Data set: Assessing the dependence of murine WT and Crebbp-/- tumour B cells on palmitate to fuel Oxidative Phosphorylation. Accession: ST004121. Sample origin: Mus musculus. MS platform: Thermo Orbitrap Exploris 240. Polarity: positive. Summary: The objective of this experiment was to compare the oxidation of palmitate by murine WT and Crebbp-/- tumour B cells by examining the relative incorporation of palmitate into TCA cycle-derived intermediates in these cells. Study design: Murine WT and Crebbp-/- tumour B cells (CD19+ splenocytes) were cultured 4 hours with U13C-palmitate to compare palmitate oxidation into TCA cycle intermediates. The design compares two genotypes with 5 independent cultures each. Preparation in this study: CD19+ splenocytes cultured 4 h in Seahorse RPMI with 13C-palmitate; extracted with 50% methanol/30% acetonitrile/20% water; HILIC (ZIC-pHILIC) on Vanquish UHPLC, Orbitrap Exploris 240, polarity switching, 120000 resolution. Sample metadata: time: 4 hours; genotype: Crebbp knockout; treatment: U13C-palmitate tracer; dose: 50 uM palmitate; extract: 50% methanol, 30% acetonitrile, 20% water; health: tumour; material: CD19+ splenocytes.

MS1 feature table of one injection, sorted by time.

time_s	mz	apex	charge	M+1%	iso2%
92	546.354	3.2e5	-	-	-
92	146.118	2.8e5	-	-	-
92	196.154	2.8e5	-	-	-
92	226.144	2.4e5	-	-	-
92	550.387	2.2e5	-	-	-
92	301.285	2.2e5	-	-	-
92	172.133	2.1e5	-	-	-
92	370.295	2.0e5	-	-	-
92	527.380	2.0e5	-	-	-
92	124.085	1.6e5	-	-	-
93	468.309	3.0e5	-	-	-
93	494.324	2.7e5	-	-	-
93	288.144	2.2e5	-	-	-
93	318.170	2.2e5	-	-	-
94	165.112	9.6e5	-	-	-
94	344.228	8.0e5	-	-	-
94	416.337	4.8e5	-	-	-
94	344.280	3.4e5	-	-	-
94	182.139	3.4e5	-	-	-
94	336.181	3.3e5	-	-	-
94	240.232	2.9e5	-	-	-
94	262.144	2.9e5	-	-	-
94	300.290	2.4e5	-	-	-
94	193.133	2.3e5	-	-	-
94	651.539	1.8e5	-	-	-
94	239.149	1.3e6	-	-	-
94	287.233	1.2e6	-	-	-
94	228.123	1.1e6	-	-	-
94	505.222	1.0e6	-	-	-
94	422.184	1.0e6	-	-	-
94	300.202	9.0e5	-	-	-
94	380.174	6.6e5	-	-	-
94	256.176	5.8e5	-	-	-
94	313.176	5.5e5	-	-	-
94	506.206	5.1e5	-	-	-
94	394.189	4.6e5	-	-	-
94	518.322	4.6e5	-	-	-
94	332.243	3.7e5	-	-	-
94	170.118	3.5e5	-	-	-
94	286.201	3.0e5	-	-	-
94	785.320	2.8e5	-	-	-
94	167.107	2.6e5	-	-	-
94	180.102	2.5e5	-	-	-
94	183.102	2.3e5	-	-	-
94	707.428	1.8e5	-	-	-
95	195.123	9.7e5	-	-	-
95	192.159	9.1e5	-	-	-
95	304.212	6.8e5	-	-	-
95	260.186	6.3e5	-	-	-
95	312.239	4.1e5	-	-	-
95	438.179	3.7e5	-	-	-
95	524.216	3.3e5	-	-	-
95	210.112	2.7e5	-	-	-
95	266.206	2.4e5	-	-	-
95	326.160	2.3e5	-	-	-
95	523.232	1.9e5	-	-	-
95	198.112	1.8e5	-	-	-
95	149.023	1.7e5	-	-	-
95	232.118	1.5e5	-	-	-
95	521.217	1.4e5	-	-	-
96	578.274	1.2e6	1	26	-
96	385.197	6.2e5	-	-	-
96	338.342	5.8e5	-	-	-
96	359.316	4.3e5	-	-	-
96	396.169	4.0e5	-	-	-
96	281.150	3.4e5	-	-	-
96	330.155	3.0e5	-	-	-
96	246.134	2.8e5	-	-	-
96	353.266	2.5e5	-	-	-
96	312.144	2.5e5	-	-	-
96	198.124	2.3e5	-	-	-
96	381.298	2.1e5	-	-	-
96	554.734	2.0e5	2	72	-
96	196.097	1.8e5	-	-	-
96	154.086	1.6e5	-	-	-
96	227.139	1.5e5	-	-	-
96	518.275	1.2e5	-	-	-
97	280.121	9.0e5	-	-	-
97	110.065	4.0e5	-	-	-
97	246.170	4.0e5	-	-	-
97	212.085	3.6e5	-	-	-
97	160.097	3.6e5	-	-	-
97	187.108	3.1e5	-	-	-
97	421.200	2.1e5	-	-	-
97	659.288	1.8e5	-	-	-
97	532.721	1.8e5	2	73	-
97	208.133	1.7e5	-	-	-
97	452.285	1.6e5	-	-	-
97	742.653	1.5e5	-	-	-
97	158.081	1.3e5	-	-	-
97	315.301	1.3e5	-	-	-
98	190.107	1.2e6	-	-	-
98	220.118	1.1e6	1	11	36
98	186.112	6.3e5	-	-	-
98	615.262	4.3e5	1	36	-
98	115.095	3.0e5	-	-	-
98	86.060	2.9e5	-	-	-
98	173.100	1.7e5	-	-	-
98	223.144	1.7e5	-	-	-
98	439.211	1.3e5	-	-	-
98	539.227	1.2e5	-	-	-
98	129.066	1.1e5	-	-	-
98	236.128	9.1e4	-	-	-
99	213.123	8.6e5	-	-	-
99	113.090	2.9e5	-	-	-
99	151.097	2.7e5	-	-	-
99	168.069	2.5e5	-	-	-
99	317.171	1.8e5	-	-	-
99	249.123	1.7e5	-	-	-
99	383.204	1.7e5	-	-	-
99	274.274	1.5e5	-	-	-
99	193.095	1.4e5	-	-	-
99	172.110	1.4e5	-	-	-
99	245.150	1.3e5	-	-	-
99	261.160	1.3e5	-	-	-
99	168.123	9.0e4	-	-	-
100	214.099	1.2e6	-	-	-
100	166.086	8.8e4	-	-	-
100	243.134	8.4e4	-	-	-
101	236.073	4.2e5	-	-	-
101	323.175	2.9e5	-	-	-
101	212.137	2.4e5	-	-	-
101	126.103	2.3e5	-	-	-
101	212.110	1.6e5	-	-	-
101	97.991	1.5e5	-	-	-
101	613.246	1.4e5	-	-	-
101	234.161	1.3e5	-	-	-
101	868.345	1.2e5	-	-	-
101	773.589	1.0e5	-	-	-
101	492.238	8.5e4	-	-	-
102	192.138	9.2e5	-	-	-
102	231.134	5.5e5	1	16	-
102	282.201	3.9e5	-	-	-
102	232.154	3.7e5	-	-	-
102	120.066	2.0e5	-	-	-
102	212.053	1.8e5	-	-	-
102	96.045	1.8e5	-	-	-
102	299.160	1.7e5	-	-	-
102	634.271	1.6e5	-	-	-
102	236.168	1.4e5	-	-	-
102	401.195	1.4e5	-	-	-
102	212.077	1.2e5	-	-	-
102	212.080	1.2e5	-	-	-
102	613.866	1.1e5	-	-	-
102	136.087	9.9e4	-	-	-
103	276.181	4.0e5	-	-	-
103	212.052	2.2e5	-	-	-
103	386.378	1.8e5	-	-	-
103	220.133	1.3e5	-	-	-
103	146.081	1.0e5	-	-	-
104	212.089	1.2e6	-	-	-
104	382.201	7.9e5	-	-	-
104	212.106	3.8e5	-	-	-
104	216.066	2.1e5	-	-	-
104	109.076	1.7e5	-	-	-
104	143.082	8.6e4	-	-	-
104	119.090	7.5e4	-	-	-
105	212.102	1.2e6	-	-	-
105	212.100	1.0e6	-	-	-
105	195.088	2.9e5	-	-	-
105	128.082	1.6e5	-	-	-
105	152.047	1.5e5	-	-	-
105	405.173	1.4e5	-	-	-
105	156.081	1.4e5	-	-	-
105	427.154	1.0e5	-	-	-
105	614.368	9.2e4	-	-	-
105	174.112	9.2e4	-	-	-
105	250.129	8.3e4	-	-	-
105	315.159	1.1e6	1	17	-
105	867.341	3.3e5	-	-	-
105	113.071	2.1e5	-	-	-
105	144.982	1.7e5	-	-	-
105	123.040	9.6e4	-	-	-
105	139.018	9.0e4	-	-	-
105	200.128	7.9e4	-	-	-
106	656.253	1.5e6	1	26	12
106	102.055	2.6e5	-	-	-
106	291.069	9.6e4	-	-	-
106	717.526	9.5e4	-	-	-
106	271.165	8.3e4	-	-	-
106	339.170	8.1e4	-	-	-
107	212.089	1.1e6	-	-	-
107	136.062	6.5e4	-	-	-
107	72.917	6.5e4	-	-	-
107	119.070	5.7e4	-	-	-
108	250.051	1.1e6	1	8	-
108	461.139	3.1e5	-	-	-
108	550.709	3.0e5	2	54	-
108	193.142	2.0e5	-	-	-
108	656.755	1.4e5	-	-	-
108	445.667	1.3e5	-	-	-
108	253.155	1.1e5	-	-	-
108	613.866	1.0e5	-	-	-
108	117.102	8.1e4	-	-	-
109	339.621	3.2e5	2	34	-
109	149.023	5.6e4	-	-	-
110	719.410	9.7e4	-	-	-
110	212.073	7.7e4	-	-	-
110	166.975	5.8e4	-	-	-
111	192.138	9.7e5	-	-	-
111	831.572	9.1e4	-	-	-
111	396.216	8.9e4	-	-	-
111	876.560	7.2e4	-	-	-
111	203.085	6.7e4	-	-	-
111	816.645	6.6e4	-	-	-
112	218.139	3.4e5	-	-	-
112	371.316	2.4e5	-	-	-
112	838.560	1.3e5	-	-	-
112	212.108	1.2e5	-	-	-
112	824.655	9.1e4	-	-	-
112	390.322	7.2e4	-	-	-
112	299.258	5.6e4	-	-	-
113	840.575	1.7e5	1	52	-
113	388.342	9.9e4	-	-	-
113	220.145	9.6e4	-	-	-
113	416.396	8.8e4	-	-	-
113	308.197	6.7e4	-	-	-
113	304.212	6.3e4	-	-	-
113	548.301	5.8e4	-	-	-
114	714.605	1.3e5	-	-	-
114	219.142	1.3e5	-	-	-
114	498.346	1.2e5	-	-	-
114	704.523	7.5e4	-	-	-
114	422.184	6.0e4	-	-	-
114	755.540	5.9e4	-	-	-
115	185.128	1.2e6	1	8	-
115	343.296	3.2e5	-	-	-
115	400.342	2.8e5	-	-	-
115	813.659	2.5e5	1	28	-
115	110.060	1.5e5	-	-	-
115	198.052	1.3e5	-	-	-
115	372.311	8.4e4	-	-	-
115	313.274	8.0e4	-	-	-
115	546.353	7.9e4	-	-	-
115	825.655	6.6e4	-	-	-
115	797.589	6.3e4	-	-	-
115	813.548	6.1e4	-	-	-
115	362.290	5.7e4	-	-	-
116	250.129	6.1e4	-	-	-
117	181.026	2.9e5	-	-	-
117	212.070	7.1e4	-	-	-
117	839.564	6.1e4	-	-	-
118	812.654	3.7e5	-	-	-
118	298.097	3.3e5	1	18	-
118	509.185	1.1e5	-	-	-
118	256.059	9.9e4	-	-	-
118	327.008	9.3e4	-	-	-
118	119.090	6.3e4	-	-	-
119	239.106	3.1e5	-	-	-
119	186.222	6.6e4	-	-	-
119	170.092	6.5e4	-	-	-
120	123.055	1.2e6	1	6	-
120	98.071	3.4e5	-	-	-
120	246.170	5.7e4	-	-	-
120	763.532	5.6e4	-	-	-
121	188.092	1.3e5	-	-	-
121	261.088	5.7e4	-	-	-
122	332.331	5.6e5	-	-	-
122	788.544	2.5e5	1	50	-
123	450.194	6.8e4	-	-	-
123	146.081	6.0e4	-	-	-
124	425.363	1.0e5	-	-	-
124	790.559	7.7e4	-	-	-
125	103.087	1.2e6	-	-	-
125	74.060	8.4e5	-	-	-
125	101.071	3.7e5	-	-	-
125	333.335	1.7e5	-	-	-
125	812.544	1.6e5	-	-	-
126	775.635	6.8e4	-	-	-
127	762.528	1.3e5	-	-	-
128	810.528	7.6e4	-	-	-
129	282.201	5.9e4	-	-	-
129	277.199	5.6e4	-	-	-
130	204.123	6.0e4	-	-	-
130	304.300	6.3e5	1	22	-
130	486.281	1.0e5	-	-	-
131	406.203	5.9e4	-	-	-
134	85.076	1.3e6	-	-	-
134	103.087	8.7e5	-	-	-
134	74.060	8.0e5	-	-	-
134	98.071	6.6e5	-	-	-
134	101.071	2.6e5	-	-	-
134	329.005	9.4e4	-	-	-
138	85.076	1.1e6	-	-	-
138	74.060	6.7e5	-	-	-
138	103.087	6.5e5	-	-	-
138	98.071	4.4e5	-	-	-
138	101.071	2.8e5	-	-	-
140	315.123	1.2e5	-	-	-
140	197.154	6.5e4	-	-	-
141	267.195	5.8e4	-	-	-
142	182.085	1.2e5	-	-	-
143	136.112	1.3e6	-	-	-
143	297.243	1.1e5	-	-	-
143	213.185	7.8e4	-	-	-
143	253.216	6.2e4	-	-	-
144	164.143	1.4e6	-	-	-
144	241.155	3.4e5	-	-	-
144	366.211	1.3e5	-	-	-
144	229.143	5.8e4	-	-	-
145	276.196	2.7e5	-	-	-
145	163.075	1.6e5	-	-	-
145	255.196	1.2e5	-	-	-
145	241.180	1.2e5	-	-	-
145	195.138	8.9e4	-	-	-
145	289.139	7.9e4	-	-	-
145	82.053	7.8e4	-	-	-
146	257.150	7.1e5	-	-	-
146	225.148	7.1e4	-	-	-
146	239.201	6.6e4	-	-	-
146	243.159	6.3e4	-	-	-
146	755.578	6.1e4	-	-	-
147	365.207	5.8e5	-	-	-
147	137.107	4.4e5	-	-	-
147	151.123	1.8e5	-	-	-
147	282.279	1.5e5	-	-	-
147	211.169	1.1e5	-	-	-
147	269.248	9.0e4	-	-	-
147	280.170	6.8e4	-	-	-
148	86.097	2.5e5	-	-	-
148	212.090	1.2e5	-	-	-
148	350.327	1.2e5	-	-	-
148	783.638	8.4e4	-	-	-
148	223.169	6.9e4	-	-	-
148	237.185	6.3e4	-	-	-
148	336.311	5.9e4	-	-	-
149	124.087	1.3e6	-	-	-
149	103.087	1.1e6	-	-	-
149	101.071	1.1e6	-	-	-
149	300.290	6.9e5	1	20	-
149	74.060	5.9e5	-	-	-
149	122.071	3.3e5	-	-	-
149	99.055	3.2e5	-	-	-
149	97.076	2.7e5	-	-	-
149	126.103	2.4e5	-	-	-
149	232.112	1.3e5	-	-	-
149	104.107	1.2e5	-	-	-
149	146.084	1.1e5	-	-	-
149	680.480	7.4e4	-	-	-
150	332.186	1.8e5	-	-	-
150	316.343	1.6e5	-	-	-
150	702.563	7.6e4	-	-	-
150	211.133	7.1e4	-	-	-
150	298.274	6.7e4	-	-	-
150	319.154	5.6e4	-	-	-
151	384.221	2.7e5	-	-	-
151	266.233	1.0e5	-	-	-
151	786.656	7.8e4	-	-	-
151	272.222	7.2e4	-	-	-
151	725.557	6.0e4	-	-	-
151	239.164	5.9e4	-	-	-
152	195.123	3.4e5	-	-	-
152	288.144	2.8e5	-	-	-
152	684.203	2.2e5	1	64	47
152	269.211	1.6e5	-	-	-
152	215.128	1.3e5	-	-	-
152	612.181	1.3e5	-	-	-
152	452.395	1.0e5	-	-	-
152	241.216	9.4e4	-	-	-
152	162.105	9.1e4	-	-	-
152	226.159	8.2e4	-	-	-
152	133.079	6.6e4	-	-	-
152	731.607	6.2e4	-	-	-
152	240.056	6.1e4	-	-	-
152	285.206	6.0e4	-	-	-
152	432.281	6.0e4	-	-	-
152	80.037	5.7e4	-	-	-
152	361.212	5.6e4	-	-	-
153	536.166	6.7e5	1	39	24
153	814.688	6.4e5	1	32	-
153	735.683	4.5e5	-	-	-
153	719.629	3.3e5	1	28	-
153	172.072	3.2e5	-	-	-
153	174.128	3.0e5	1	19	-
153	151.087	1.7e5	-	-	-
153	701.560	1.4e5	-	-	-
153	212.143	1.1e5	-	-	-
153	675.544	8.4e4	-	-	-
153	251.185	8.1e4	-	-	-
153	198.053	6.0e4	-	-	-
153	368.264	5.9e4	-	-	-
153	100.078	5.7e4	-	-	-
153	147.096	5.7e4	-	-	-
153	302.160	5.6e4	-	-	-
154	130.086	6.3e5	-	-	-
154	336.181	4.4e5	1	20	-
154	812.674	3.3e5	-	-	-
154	251.103	1.6e5	-	-	-
154	394.353	1.5e5	-	-	-
154	482.405	1.4e5	-	-	-
154	78.175	1.2e5	-	-	-
154	408.369	1.1e5	-	-	-
154	758.222	9.7e4	-	-	-
154	424.363	9.2e4	-	-	-
154	189.139	9.0e4	-	-	-
154	363.192	7.6e4	-	-	-
154	249.206	5.0e5	1	14	-
154	178.159	4.4e5	1	16	-
154	111.055	2.7e5	-	-	-
154	297.160	2.3e5	-	-	-
